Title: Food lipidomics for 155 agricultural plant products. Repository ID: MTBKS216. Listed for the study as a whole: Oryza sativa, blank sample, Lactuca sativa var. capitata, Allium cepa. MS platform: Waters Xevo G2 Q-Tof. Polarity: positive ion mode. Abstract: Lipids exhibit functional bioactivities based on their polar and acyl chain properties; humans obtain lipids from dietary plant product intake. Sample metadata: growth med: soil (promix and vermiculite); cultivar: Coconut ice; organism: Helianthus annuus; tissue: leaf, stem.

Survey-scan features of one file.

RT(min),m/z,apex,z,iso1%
7.24,842.684,3.1e2,-,-
7.24,870.698,8.0e2,-,-
7.24,879.727,7.1e2,-,-
7.24,699.665,6.9e2,-,-
7.24,688.489,6.6e2,-,-
7.24,563.547,3.9e2,-,-
7.24,748.680,3.5e2,-,-
7.24,781.558,3.4e2,-,-
7.25,147.937,8.9e2,-,-
7.25,715.484,3.9e2,-,-
7.25,149.022,1.0e3,-,-
7.25,691.502,8.2e2,-,-
7.25,899.733,5.3e2,-,-
7.25,863.625,5.2e2,-,-
7.25,1039.882,5.2e2,-,-
7.25,713.490,5.1e2,-,-
7.25,654.415,4.1e2,-,-
7.25,931.727,3.9e2,-,-
7.25,782.566,7.1e2,-,-
7.25,747.605,6.3e2,-,-
7.25,737.700,5.9e2,-,-
7.25,915.793,4.7e2,-,-
7.25,1462.983,4.4e2,-,-
7.25,784.568,4.1e2,-,-
7.25,871.709,4.0e2,-,-
7.25,872.673,3.8e2,-,-
7.26,841.711,1.1e3,1,31
7.26,780.552,6.0e2,-,-
7.26,898.737,5.0e2,-,-
7.26,920.760,4.3e2,-,-
7.26,534.429,4.3e2,-,-
7.26,854.707,3.8e2,-,-
7.26,167.034,3.5e2,-,-
7.26,171.145,3.3e2,-,-
7.26,651.399,1.2e3,1,41
7.26,688.479,8.1e2,-,-
7.26,1466.006,6.3e2,-,-
7.26,544.499,4.1e2,-,-
7.26,125.108,4.0e2,-,-
7.26,1469.003,3.4e2,-,-
7.27,914.776,1.4e3,-,-
7.27,1038.894,6.3e2,-,-
7.27,898.698,3.5e2,-,-
7.27,868.754,3.4e2,-,-
7.27,980.273,6.1e2,-,-
7.27,862.614,5.7e2,-,-
7.27,697.476,5.5e2,-,-
7.27,783.566,4.8e2,-,-
7.27,894.517,3.6e2,-,-
7.28,914.790,1.1e3,-,-
7.28,893.528,1.1e3,-,-
7.28,982.270,9.4e2,1,32
7.28,756.553,7.2e2,-,-
7.28,651.415,7.2e2,-,-
7.28,1467.025,6.5e2,-,-
7.28,980.288,5.6e2,-,-
7.28,749.610,4.8e2,-,-
7.28,908.523,3.1e2,-,-
7.28,698.655,6.1e2,-,-
7.28,863.610,5.6e2,-,-
7.28,872.720,4.7e2,-,-
7.28,551.418,4.0e2,-,-
7.28,916.788,3.4e2,-,-
7.29,595.481,1.3e3,1,30
7.29,170.131,9.0e2,-,-
7.29,691.517,7.4e2,-,-
7.29,1039.869,4.9e2,-,-
7.29,575.493,4.6e2,-,-
7.29,894.547,7.3e2,-,-
7.29,981.276,5.4e2,-,-
7.29,715.511,5.8e2,-,-
7.30,190.958,9.0e2,-,-
7.30,542.485,7.5e2,-,-
7.30,724.677,7.4e2,-,-
7.30,1106.870,6.6e2,-,-
7.30,692.523,5.1e2,-,-
7.30,1003.831,4.9e2,-,-
7.30,1108.876,4.7e2,-,-
7.30,129.102,3.8e2,-,-
7.30,870.685,7.7e2,-,-
7.30,1039.896,6.9e2,-,-
7.30,147.928,5.6e2,-,-
7.30,889.536,5.0e2,1,77
7.30,873.573,4.9e2,-,-
7.30,1004.854,4.8e2,-,-
7.30,1054.863,3.8e2,-,-
7.30,752.681,3.6e2,-,-
7.31,663.613,5.6e2,-,-
7.31,779.532,4.6e2,-,-
7.31,902.528,4.1e2,-,-
7.31,894.757,3.8e2,-,-
7.31,540.464,3.1e2,-,-
7.31,747.607,9.8e2,-,-
7.31,725.679,6.1e2,-,-
7.31,171.151,4.4e2,-,-
7.32,893.537,1.2e3,-,-
7.32,1038.882,1.1e3,-,-
7.32,190.962,7.4e2,-,-
7.32,890.046,5.6e2,2,69
7.32,891.715,3.2e2,-,-
7.32,758.572,1.0e3,-,-
7.32,716.521,9.8e2,-,-
7.32,188.957,7.9e2,-,-
7.32,1467.996,7.8e2,-,-
7.32,1004.831,7.1e2,-,-
7.32,908.756,6.2e2,-,-
7.32,713.496,6.1e2,-,-
7.32,756.568,4.6e2,-,-
7.32,543.482,4.0e2,-,-
7.32,575.485,4.0e2,-,-
7.32,909.779,3.7e2,-,-
7.32,749.616,3.1e2,-,-
7.33,778.542,4.1e2,-,-
7.33,934.767,3.9e2,-,-
7.33,1039.916,9.1e2,1,20
7.33,748.602,8.3e2,-,-
7.33,1080.926,5.2e2,-,-
7.33,111.094,4.2e2,-,-
7.33,540.474,4.2e2,-,-
7.33,642.642,3.7e2,-,-
7.33,1039.870,7.5e2,-,-
7.33,873.587,5.9e2,-,-
7.33,780.557,4.9e2,-,-
7.33,542.493,4.4e2,-,-
7.33,757.542,4.0e2,-,-
7.34,902.036,6.6e2,-,-
7.34,782.568,6.5e2,-,-
7.34,392.291,4.3e2,-,-
7.34,167.032,4.2e2,-,-
7.34,521.513,3.9e2,-,-
7.34,907.763,3.9e2,-,-
7.34,171.148,3.8e2,-,-
7.34,169.138,3.3e2,-,-
7.34,689.488,4.3e2,-,-
7.34,1465.995,4.0e2,-,-
7.34,899.719,4.0e2,-,-
7.35,758.551,6.3e2,-,-
7.35,691.503,5.4e2,-,-
7.35,542.475,3.9e2,-,-
7.35,1003.841,3.8e2,-,-
7.35,1263.883,3.5e2,-,-
7.35,1442.998,3.5e2,-,-
7.35,642.618,3.2e2,-,-
7.35,895.551,5.7e2,-,-
7.35,780.536,4.3e2,-,-
7.36,149.026,7.4e2,-,-
7.36,1079.916,4.4e2,-,-
7.36,139.119,3.8e2,-,-
7.37,713.484,4.2e2,-,-
7.37,1040.859,4.0e2,-,-
7.37,128.110,3.4e2,-,-
7.37,1464.979,3.4e2,-,-
7.38,1038.879,1.3e3,1,68
7.38,338.340,4.7e2,-,-
7.38,1264.880,4.2e2,-,-
7.38,921.328,4.1e2,-,-
7.40,1039.913,8.2e2,-,-
7.40,903.783,6.7e2,-,-
7.40,868.659,3.8e2,-,-
7.42,913.687,9.0e2,-,-
7.42,147.932,8.9e2,-,-
7.42,981.628,6.0e2,-,-
7.42,1441.989,3.2e2,-,-
7.44,1022.848,1.3e3,1,49
7.44,539.457,9.4e2,-,-
7.44,870.686,7.2e2,1,55
7.44,892.489,5.1e2,-,-
7.44,188.964,4.0e2,-,-
7.44,203.178,3.5e2,-,-
7.46,898.687,1.2e3,1,52
7.46,906.764,8.0e2,-,-
7.46,1024.829,5.7e2,1,46
7.46,756.566,5.5e2,-,-
7.46,1469.035,3.2e2,-,-
7.48,782.579,7.9e2,-,-
7.48,759.571,4.8e2,-,-
7.48,188.953,3.8e2,-,-
7.49,714.509,1.4e3,-,-
7.49,750.695,1.1e3,-,-
7.49,928.802,6.5e2,-,-
7.49,856.714,5.3e2,-,-
7.49,1180.787,3.5e2,-,-
7.51,830.714,3.6e2,-,-
7.51,856.752,3.6e2,-,-
7.51,760.589,3.4e2,-,-
7.52,620.634,8.1e2,-,-
7.52,767.685,4.9e2,-,-
7.53,880.745,1.1e3,1,62
7.53,534.427,8.7e2,-,-
7.54,714.517,1.2e3,-,-
7.54,883.767,4.0e2,-,-
7.54,884.772,3.8e2,-,-
7.54,783.582,3.2e2,-,-
7.55,522.531,1.0e3,-,-
7.55,782.645,9.8e2,1,50
7.55,338.340,4.8e2,-,-
7.56,642.639,6.6e2,-,-
7.56,756.549,6.5e2,1,36
7.56,170.135,5.8e2,-,-
7.56,169.133,5.3e2,-,-
